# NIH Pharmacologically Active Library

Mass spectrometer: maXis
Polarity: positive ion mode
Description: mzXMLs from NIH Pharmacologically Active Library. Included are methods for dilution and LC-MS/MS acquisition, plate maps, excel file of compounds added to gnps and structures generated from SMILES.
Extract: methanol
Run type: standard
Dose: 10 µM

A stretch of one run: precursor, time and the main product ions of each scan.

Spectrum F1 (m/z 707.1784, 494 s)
[
190.1313: 52
223.0611: 34
227.1044: 39
281.0501: 34
321.1535: 34
357.0589: 56
446.2987: 40
480.3686: 36
677.8561: 33
705.4739: 100
]

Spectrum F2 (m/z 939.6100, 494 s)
[
219.1740: 8
276.1655: 3
583.3702: 3
639.4185: 3
640.4381: 3
661.4167: 7
662.3969: 3
837.5502: 4
937.4834: 3
939.5987: 100
]

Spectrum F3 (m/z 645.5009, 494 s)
[
277.1454: 8
310.0167: 7
324.1422: 9
419.2406: 8
459.3727: 7
535.3279: 10
605.3163: 7
628.4846: 8
642.3966: 11
645.4938: 100
]

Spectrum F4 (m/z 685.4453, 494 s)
[
147.0670: 54
225.0427: 40
239.0940: 44
267.0056: 55
299.0626: 44
359.0366: 100
578.3824: 37
683.4362: 45
683.5385: 39
683.7917: 36
]

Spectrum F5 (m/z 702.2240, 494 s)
[
201.1347: 54
223.0618: 86
281.0555: 54
285.0155: 70
311.3076: 56
355.0650: 100
356.0707: 63
359.0433: 94
645.3678: 62
699.9879: 67
]

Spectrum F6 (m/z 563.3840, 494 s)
[
115.0799: 22
241.2040: 15
292.1674: 15
443.7418: 15
518.3344: 15
538.8145: 15
540.3448: 15
561.4041: 19
561.4136: 18
563.3777: 100
]

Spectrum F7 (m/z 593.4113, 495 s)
[
167.0708: 44
193.0509: 43
211.0564: 25
213.0736: 26
479.2605: 45
480.2583: 22
481.2759: 24
533.3851: 33
545.3550: 24
591.3830: 100
]

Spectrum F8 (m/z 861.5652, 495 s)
[
107.0506: 33
149.0597: 42
163.1126: 100
314.1749: 30
332.1829: 26
415.1781: 75
471.2393: 88
527.3009: 58
528.3045: 28
800.5306: 30
]

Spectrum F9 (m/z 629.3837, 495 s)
[
114.9583: 87
233.0364: 76
280.1450: 80
322.1602: 98
330.2077: 100
451.2438: 85
540.6818: 87
542.3306: 85
589.3416: 98
616.4177: 82
]

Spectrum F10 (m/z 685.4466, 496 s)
[
109.9166: 21
147.0647: 26
221.0814: 28
267.0083: 28
285.0059: 22
343.0113: 23
356.0706: 23
359.0258: 28
683.4489: 26
685.4423: 100
]

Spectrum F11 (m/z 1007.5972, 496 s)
[
219.1640: 17
224.8845: 16
309.1408: 20
406.0483: 17
639.4432: 18
909.1498: 17
939.5936: 100
940.5984: 69
941.6199: 26
1005.2457: 21
]

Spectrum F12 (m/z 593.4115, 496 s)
[
149.0591: 33
150.0628: 38
167.0671: 34
177.0563: 34
195.0637: 39
213.0734: 100
477.3119: 51
481.2809: 36
533.3850: 91
591.3806: 82
]

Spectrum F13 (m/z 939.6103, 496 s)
[
174.1251: 69
178.9936: 69
219.1770: 69
265.9679: 65
439.1952: 70
634.8658: 70
661.4006: 96
784.3358: 66
937.5709: 100
938.0540: 68
]

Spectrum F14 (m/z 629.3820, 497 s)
[
130.0854: 64
158.9697: 90
216.9155: 67
267.0238: 65
314.8177: 62
319.1301: 62
419.1173: 74
543.3549: 69
585.4724: 57
626.4069: 100
]

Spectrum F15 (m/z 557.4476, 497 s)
[
116.0724: 82
129.9901: 82
203.1870: 83
222.9603: 83
320.1477: 85
422.0030: 97
445.1589: 92
469.4335: 83
554.8800: 100
555.8640: 97
]

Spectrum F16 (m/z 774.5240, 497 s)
[
219.1743: 100
220.1771: 25
242.1564: 26
277.1013: 26
288.1571: 25
303.1578: 24
335.1771: 26
714.4968: 25
772.4961: 25
774.5145: 89
]

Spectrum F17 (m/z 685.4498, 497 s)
[
199.0942: 55
201.0902: 51
207.0344: 77
221.0838: 68
225.0343: 100
341.0182: 61
355.0750: 74
359.0250: 64
576.3429: 91
683.4227: 83
]

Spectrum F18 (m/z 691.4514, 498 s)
[
187.0748: 18
205.0857: 100
206.0858: 13
223.0971: 17
233.0800: 32
251.0912: 88
269.1021: 12
407.1656: 23
631.4175: 27
688.4700: 29
]

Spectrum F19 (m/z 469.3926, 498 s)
[
121.9760: 93
205.1039: 100
217.0975: 91
228.2216: 88
278.1697: 82
338.1244: 93
359.0728: 82
382.9101: 98
411.1939: 93
466.2656: 84
]

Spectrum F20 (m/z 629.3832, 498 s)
[
222.9486: 72
226.0470: 72
227.9601: 70
265.1833: 77
333.2200: 100
356.0320: 82
431.2693: 89
463.7463: 72
485.3229: 77
561.3600: 84
]

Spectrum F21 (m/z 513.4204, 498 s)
[
90.9779: 10
135.1159: 9
142.9439: 9
203.1844: 9
216.0431: 9
316.8058: 10
331.1958: 9
414.2790: 9
511.8202: 9
513.4139: 100
]

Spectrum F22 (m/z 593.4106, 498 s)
[
139.0775: 46
177.0484: 34
193.0504: 59
231.0658: 35
312.3405: 40
406.1686: 33
420.2521: 55
479.2724: 100
591.3832: 84
593.4022: 71
]

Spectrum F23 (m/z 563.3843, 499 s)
[
105.0759: 77
134.0976: 82
216.0021: 82
281.2821: 78
297.0761: 78
521.3740: 100
523.3835: 80
525.4219: 78
561.3866: 92
561.4524: 78
]

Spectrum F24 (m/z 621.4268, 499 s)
[
233.1853: 15
251.0639: 13
300.1887: 17
351.8607: 13
439.2106: 21
551.3196: 15
619.4243: 24
619.4655: 20
619.7430: 14
621.4177: 100
]

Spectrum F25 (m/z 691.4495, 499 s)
[
177.0891: 22
187.0737: 43
205.0844: 71
233.0821: 40
251.0904: 100
269.1013: 43
347.1344: 21
631.4148: 61
688.4708: 29
689.4945: 22
]

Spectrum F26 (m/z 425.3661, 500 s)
[
139.1126: 77
161.0367: 85
172.9689: 75
173.0815: 88
183.0263: 73
216.9977: 100
243.1301: 77
327.3062: 93
340.1364: 77
384.2469: 82
]

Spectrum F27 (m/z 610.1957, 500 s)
[
147.0648: 49
149.0462: 41
221.0823: 48
267.9976: 41
281.0504: 100
285.0117: 62
326.9714: 41
355.0720: 87
383.1355: 41
495.2670: 53
]

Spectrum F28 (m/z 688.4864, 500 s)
[
205.0845: 92
215.0729: 31
233.0827: 43
251.0903: 100
269.1016: 69
631.4158: 73
632.4212: 40
685.4337: 52
686.4400: 72
688.4788: 58
]

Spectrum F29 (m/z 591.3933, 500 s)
[
123.1172: 25
193.0470: 26
201.1214: 26
211.0584: 29
213.0911: 26
479.2510: 26
531.3669: 26
589.3817: 27
589.4299: 51
591.3903: 100
]

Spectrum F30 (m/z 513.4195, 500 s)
[
165.1670: 84
185.1244: 88
207.9554: 100
209.8713: 98
245.1732: 95
280.8649: 83
289.1068: 86
335.1883: 86
510.7804: 86
511.3116: 84
]

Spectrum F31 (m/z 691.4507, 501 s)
[
161.0960: 24
187.0751: 77
205.0858: 45
215.0704: 32
223.0962: 32
233.0793: 63
251.0923: 100
269.1012: 32
519.2869: 24
631.4177: 29
]

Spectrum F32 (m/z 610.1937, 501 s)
[
147.0627: 51
149.0456: 62
221.0841: 82
239.0947: 100
240.0959: 48
266.9995: 82
281.0504: 83
285.0037: 45
355.0662: 84
400.9862: 81
]

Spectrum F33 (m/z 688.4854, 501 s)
[
187.0708: 37
205.0850: 52
233.0799: 64
251.0901: 100
269.0998: 60
325.1622: 36
519.2915: 28
628.4521: 30
631.4163: 65
685.4385: 35
]

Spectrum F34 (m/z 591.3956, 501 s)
[
150.1007: 38
157.0333: 37
193.0468: 100
194.9540: 34
211.0573: 64
419.2498: 61
479.2708: 46
528.4593: 43
531.3603: 43
589.4257: 68
]

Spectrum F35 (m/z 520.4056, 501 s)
[
152.1150: 22
163.1049: 31
191.1119: 29
239.1707: 23
250.1406: 100
251.1441: 34
278.1360: 43
296.1489: 29
408.2702: 28
517.3708: 43
]

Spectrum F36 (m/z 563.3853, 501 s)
[
240.0549: 37
251.9189: 40
282.2739: 37
284.8210: 35
328.2211: 36
369.2166: 41
422.1582: 43
469.3298: 35
560.5119: 35
561.3959: 100
]

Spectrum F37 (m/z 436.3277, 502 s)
[
324.1942: 17
351.2224: 27
364.2274: 22
366.2320: 13
380.2580: 100
381.2619: 24
406.2734: 26
407.2766: 15
420.2891: 53
421.2948: 24
]

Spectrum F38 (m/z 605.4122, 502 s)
[
151.0744: 53
179.0686: 86
197.0815: 47
207.0710: 40
225.0733: 75
299.0524: 40
322.1579: 39
493.2721: 100
494.2791: 57
546.3832: 39
]

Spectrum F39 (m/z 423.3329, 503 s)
[
351.2322: 8
365.2461: 10
377.2466: 13
391.2639: 40
392.2663: 10
393.2795: 26
394.2832: 9
407.2944: 100
408.2970: 26
409.3024: 8
]

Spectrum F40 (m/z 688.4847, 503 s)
[
150.1324: 26
159.0850: 23
205.0874: 37
251.0925: 100
269.1053: 37
270.1039: 23
308.1438: 24
516.3284: 33
628.4533: 22
685.4286: 38
]

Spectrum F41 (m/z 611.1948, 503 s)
[
147.0666: 40
149.0448: 28
221.0851: 39
239.0977: 35
266.9975: 65
281.0497: 49
285.0108: 63
299.0613: 29
355.0681: 100
418.9996: 34
]

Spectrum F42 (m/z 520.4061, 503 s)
[
149.0943: 95
163.1115: 49
209.1233: 32
250.1457: 100
251.1523: 50
253.1903: 33
278.1261: 63
296.1449: 33
408.2678: 60
518.3842: 35
]

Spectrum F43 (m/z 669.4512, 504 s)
[
108.0899: 76
141.0700: 58
158.9658: 100
189.0524: 71
238.1467: 59
281.2349: 63
320.1190: 59
370.1078: 64
545.3837: 64
605.4019: 70
]

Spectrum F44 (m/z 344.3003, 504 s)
[
174.0892: 11
230.1562: 20
244.1620: 10
246.1781: 10
258.1812: 10
300.2186: 10
314.2469: 17
315.2545: 9
328.2619: 100
329.2681: 33
]

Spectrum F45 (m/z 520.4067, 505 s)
[
149.0963: 54
190.1205: 30
191.1055: 86
208.1288: 36
218.1188: 25
232.1311: 29
250.1415: 100
251.1461: 31
278.1360: 30
296.1459: 39
]

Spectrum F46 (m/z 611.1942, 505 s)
[
221.0829: 73
239.0914: 89
266.9979: 73
281.0495: 80
282.0570: 53
285.0089: 66
299.0624: 82
355.0697: 100
356.0685: 62
400.9870: 63
]

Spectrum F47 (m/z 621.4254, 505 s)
[
111.1153: 52
169.1009: 55
262.8640: 53
340.3457: 52
452.4021: 57
465.3026: 55
488.5984: 63
619.1175: 79
619.2067: 56
619.4305: 100
]

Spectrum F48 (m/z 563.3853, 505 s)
[
108.0837: 39
158.9645: 57
195.7690: 32
222.8710: 33
226.9449: 39
298.1571: 37
453.9612: 33
523.3381: 65
560.4198: 63
561.3986: 100
]

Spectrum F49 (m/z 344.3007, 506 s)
[
122.1076: 8
160.9026: 8
230.1505: 9
258.1912: 8
273.2069: 8
312.2335: 8
313.2329: 8
314.2442: 19
328.2630: 100
329.2655: 49
]

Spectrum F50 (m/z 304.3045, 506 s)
[
91.0548: 39
116.0444: 28
119.0915: 27
121.0586: 22
148.0392: 24
150.9504: 23
193.9561: 47
204.1725: 23
212.2372: 100
304.3040: 27
]

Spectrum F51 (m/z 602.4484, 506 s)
[
161.0607: 41
179.0706: 28
189.0566: 38
207.0634: 67
225.0754: 100
433.2501: 44
493.2747: 33
545.3750: 68
546.3848: 28
600.4229: 19
]

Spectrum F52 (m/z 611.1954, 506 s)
[
149.0451: 43
221.0859: 25
266.9997: 60
267.9983: 30
281.0541: 48
287.0045: 26
299.0602: 26
355.0674: 100
356.0699: 35
357.0705: 29
]

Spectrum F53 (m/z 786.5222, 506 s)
[
122.0966: 100
254.1457: 61
273.1497: 50
300.1546: 54
318.1716: 66
328.1642: 44
346.1599: 49
706.5261: 37
726.4759: 38
727.4905: 68
]

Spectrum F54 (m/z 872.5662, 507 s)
[
184.8886: 62
243.9403: 76
308.1606: 96
327.1632: 100
344.1771: 68
390.9938: 58
405.2257: 100
813.5338: 86
869.5499: 90
870.5911: 74
]

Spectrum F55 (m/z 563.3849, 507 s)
[
254.2587: 28
283.2142: 27
355.2168: 29
393.1646: 38
446.2846: 27
449.2310: 100
457.3514: 31
538.6973: 27
561.3358: 31
561.3860: 85
]

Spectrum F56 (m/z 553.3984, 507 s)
[
119.9598: 35
160.0784: 32
257.1807: 33
285.1304: 35
437.0792: 32
482.2759: 35
550.6268: 100
551.3398: 37
551.3713: 58
551.6352: 47
]

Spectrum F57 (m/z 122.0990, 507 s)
[
92.0539: 36
93.0608: 37
106.0657: 78
107.0712: 100
108.0652: 21
120.0754: 6
122.0983: 33
]

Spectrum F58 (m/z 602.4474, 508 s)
[
179.0676: 32
197.0864: 21
207.0668: 35
225.0743: 85
433.2447: 20
490.3138: 27
491.3183: 29
545.3768: 39
600.4246: 36
602.4390: 100
]

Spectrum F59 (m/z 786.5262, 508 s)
[
226.1571: 44
228.1313: 37
254.1543: 61
274.1709: 38
300.1567: 76
346.1631: 80
502.2440: 40
614.3766: 42
726.4847: 100
727.5062: 60
]

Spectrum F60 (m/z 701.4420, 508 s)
[
138.0980: 57
219.1010: 79
302.1384: 93
393.2843: 54
417.1966: 54
528.3366: 56
529.3318: 74
640.4348: 56
698.4845: 57
699.5035: 100
]

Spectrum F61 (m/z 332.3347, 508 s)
[
91.0539: 36
92.0651: 43
129.9895: 35
240.2717: 100
241.2614: 38
241.2790: 44
261.1377: 40
290.1598: 40
316.2462: 39
330.2691: 43
]

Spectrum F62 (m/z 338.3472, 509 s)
[
93.0705: 100
95.0878: 67
97.0385: 73
100.0776: 67
105.0670: 71
109.0998: 79
110.1045: 61
112.0848: 62
180.1942: 86
200.2012: 70
]

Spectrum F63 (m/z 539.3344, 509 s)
[
184.8864: 7
224.9085: 6
259.2086: 7
385.1598: 7
441.2137: 27
442.2211: 14
497.2777: 100
498.2800: 42
499.2903: 7
539.3362: 9
]

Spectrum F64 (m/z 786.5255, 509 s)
[
254.1532: 40
272.1630: 27
282.1498: 29
300.1648: 57
318.1686: 25
346.1690: 35
347.1637: 25
666.4642: 33
726.4916: 22
786.5158: 100
]

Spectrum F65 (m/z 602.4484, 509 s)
[
197.0805: 32
207.0678: 61
225.0756: 100
433.2614: 24
434.2431: 32
490.3201: 38
491.3200: 44
493.2796: 31
545.0365: 25
545.3750: 36
]

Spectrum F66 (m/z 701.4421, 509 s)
[
168.0883: 18
229.1289: 24
256.1296: 27
265.1009: 25
320.1493: 48
465.1234: 20
528.3284: 38
640.4553: 51
641.4656: 19
701.4345: 100
]

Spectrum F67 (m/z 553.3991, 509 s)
[
132.9868: 19
239.1773: 18
255.1264: 18
268.2779: 20
270.2864: 17
296.3186: 20
299.9062: 19
550.6179: 30
551.3638: 35
553.3923: 100
]

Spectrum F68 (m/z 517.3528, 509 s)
[
250.9474: 19
251.0466: 67
252.0448: 34
253.0453: 20
307.1112: 100
308.1019: 24
363.1736: 75
364.1711: 38
419.2433: 21
515.3538: 17
]

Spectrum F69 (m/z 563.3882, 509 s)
[
207.8847: 36
227.0867: 43
251.0408: 49
290.8623: 48
307.1102: 91
308.1340: 40
363.1715: 95
525.4359: 40
561.4001: 100
561.4535: 38
]

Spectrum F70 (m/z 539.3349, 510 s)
[
155.9529: 7
184.8932: 13
224.8873: 8
441.2145: 21
442.2174: 22
497.2762: 100
498.2835: 34
499.2799: 9
537.4188: 11
539.3373: 24
]

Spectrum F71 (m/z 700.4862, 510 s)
[
228.1342: 16
246.1476: 24
256.1418: 19
274.1462: 16
320.1474: 31
528.3320: 16
529.3356: 14
588.3388: 16
640.4423: 24
700.4772: 100
]

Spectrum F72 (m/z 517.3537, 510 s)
[
109.0627: 18
208.1362: 19
251.0439: 100
274.1939: 20
307.1048: 65
347.1796: 21
363.1667: 70
477.2929: 29
477.3220: 27
515.4122: 28
]

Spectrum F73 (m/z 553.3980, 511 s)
[
129.9889: 26
171.1206: 23
177.1293: 22
189.9951: 31
264.2019: 25
313.1876: 41
314.1808: 43
550.6178: 31
551.3631: 100
551.6278: 42
]

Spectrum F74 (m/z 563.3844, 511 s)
[
174.2276: 48
226.9523: 55
246.2245: 48
252.0455: 48
263.0418: 53
518.3378: 56
538.3792: 52
560.3751: 65
561.2688: 85
561.3828: 100
]

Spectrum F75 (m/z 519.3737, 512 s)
[
99.0980: 15
122.0946: 14
162.1245: 13
217.2000: 17
251.0469: 15
252.8740: 13
295.1210: 21
407.2357: 100
408.2415: 54
478.3196: 23
]

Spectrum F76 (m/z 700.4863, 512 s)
[
201.1304: 35
228.1407: 38
274.1431: 38
320.1472: 100
416.2018: 29
445.2573: 27
528.3216: 61
529.3311: 40
588.3497: 42
640.4500: 69
]

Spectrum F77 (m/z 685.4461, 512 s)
[
102.1002: 77
170.9853: 69
183.9672: 68
215.1487: 80
227.0354: 66
239.9163: 70
243.9406: 68
364.1934: 72
519.3779: 100
683.4483: 90
]

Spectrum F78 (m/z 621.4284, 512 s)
[
122.0924: 81
143.0842: 69
221.0832: 69
315.8464: 73
352.2451: 75
372.2478: 80
376.8043: 67
419.2397: 70
577.3288: 73
619.3940: 100
]

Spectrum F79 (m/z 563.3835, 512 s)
[
158.9647: 28
197.0774: 32
258.9808: 30
364.2010: 35
383.2098: 37
448.4490: 33
547.3336: 32
560.3639: 28
561.3869: 100
561.5334: 34
]

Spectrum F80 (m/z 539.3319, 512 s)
[
111.1175: 36
121.0917: 36
158.9647: 37
282.2809: 35
370.1924: 33
370.2231: 33
427.2897: 35
466.2094: 33
537.3422: 100
537.3892: 52
]

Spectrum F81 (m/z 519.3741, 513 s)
[
108.9693: 10
170.1485: 11
220.2127: 11
295.1137: 23
300.8929: 11
407.2407: 100
408.2403: 53
514.7968: 11
517.3736: 14
517.4531: 13
]

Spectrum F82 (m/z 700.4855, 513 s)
[
173.0637: 41
201.1250: 38
256.1347: 49
274.1429: 57
320.1432: 74
528.3251: 60
584.3823: 41
588.3472: 36
640.4520: 100
697.8000: 43
]

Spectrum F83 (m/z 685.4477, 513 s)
[
256.2436: 29
343.1350: 30
385.9073: 32
474.3160: 35
519.3618: 100
520.3628: 35
583.3757: 29
589.4919: 31
591.3925: 31
683.4388: 44
]

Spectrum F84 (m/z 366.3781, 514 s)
[
129.1024: 35
158.1054: 49
200.1704: 39
218.1606: 41
241.0834: 49
281.1188: 37
284.2936: 100
285.3025: 42
306.1947: 46
318.1248: 39
]

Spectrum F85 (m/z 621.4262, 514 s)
[
101.0573: 51
191.1081: 52
242.9677: 58
249.1756: 54
358.3682: 55
373.2282: 51
492.3729: 63
618.3897: 52
618.8812: 54
619.4139: 100
]

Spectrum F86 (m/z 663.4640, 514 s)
[
129.9878: 25
289.1075: 31
383.1470: 33
401.1347: 25
420.1619: 24
495.2565: 81
551.3265: 100
552.3325: 53
607.3874: 65
661.4644: 39
]

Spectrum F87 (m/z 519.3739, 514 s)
[
72.8912: 22
119.0919: 17
149.1372: 21
185.8893: 29
295.1154: 26
407.2385: 60
408.2354: 36
512.6546: 18
516.3610: 17
517.3759: 100
]

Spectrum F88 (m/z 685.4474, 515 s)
[
90.9800: 80
111.0024: 71
175.1224: 75
222.1504: 72
332.8575: 74
355.0757: 74
407.2599: 100
461.3245: 70
494.3097: 75
683.4427: 87
]

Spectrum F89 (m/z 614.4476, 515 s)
[
240.9524: 17
356.0590: 15
373.1808: 18
390.1887: 43
391.1977: 19
502.3156: 57
504.3230: 16
559.3650: 19
612.9296: 21
614.4408: 100
]

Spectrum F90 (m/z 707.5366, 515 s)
[
107.0726: 20
122.0965: 100
123.0905: 19
418.2491: 47
474.3147: 47
475.3075: 22
530.3706: 30
586.4440: 18
703.5344: 17
705.4614: 17
]

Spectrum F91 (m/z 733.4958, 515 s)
[
150.1290: 54
279.0794: 37
337.0829: 33
518.6655: 33
561.3555: 31
562.3506: 35
673.4601: 42
674.4523: 38
731.5259: 36
733.4954: 100
]

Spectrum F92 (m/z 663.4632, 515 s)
[
439.2078: 65
495.2594: 67
496.2691: 59
497.2860: 42
512.6906: 42
551.3216: 100
552.3264: 49
607.3946: 93
661.4637: 88
663.4614: 74
]

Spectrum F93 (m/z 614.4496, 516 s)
[
240.9594: 24
268.9967: 19
281.0486: 41
333.0688: 39
372.1694: 21
390.1824: 28
409.1473: 27
502.3130: 100
503.3153: 42
612.3997: 20
]

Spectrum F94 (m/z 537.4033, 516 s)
[
208.8801: 100
265.9651: 86
266.9950: 88
286.9113: 84
291.1509: 84
296.1782: 94
299.0631: 88
369.2074: 90
526.9379: 90
535.8477: 90
]

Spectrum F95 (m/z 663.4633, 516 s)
[
345.1666: 43
401.2210: 44
439.2028: 43
495.2651: 53
551.3286: 99
552.3427: 51
607.3872: 100
609.4088: 51
661.4803: 47
663.4636: 47
]

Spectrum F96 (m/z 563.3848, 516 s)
[
135.1230: 32
212.1787: 34
245.2265: 35
359.0466: 29
417.2214: 32
454.5350: 31
464.3211: 29
473.2886: 32
546.7477: 30
561.3939: 100
]

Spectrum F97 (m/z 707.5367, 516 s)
[
122.0965: 100
123.0985: 48
124.0857: 46
147.1120: 42
418.2521: 82
474.3133: 40
551.3284: 39
667.3516: 52
705.4760: 91
705.5165: 66
]

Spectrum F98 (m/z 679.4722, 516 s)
[
94.0653: 100
183.1073: 44
253.0833: 40
309.1445: 43
420.2474: 53
421.2599: 61
519.3662: 41
552.0472: 49
677.4338: 47
677.7001: 45
]

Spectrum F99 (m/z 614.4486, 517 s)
[
222.9483: 42
240.9574: 56
333.0593: 34
390.1951: 43
418.9787: 32
502.3159: 100
503.3183: 85
577.2280: 30
577.3222: 50
612.8839: 32
]

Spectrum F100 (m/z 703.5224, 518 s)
[
122.0963: 27
148.9156: 16
375.1892: 22
537.4049: 23
591.3939: 51
664.3253: 18
666.3254: 21
700.4749: 22
701.5052: 27
703.5121: 100
]
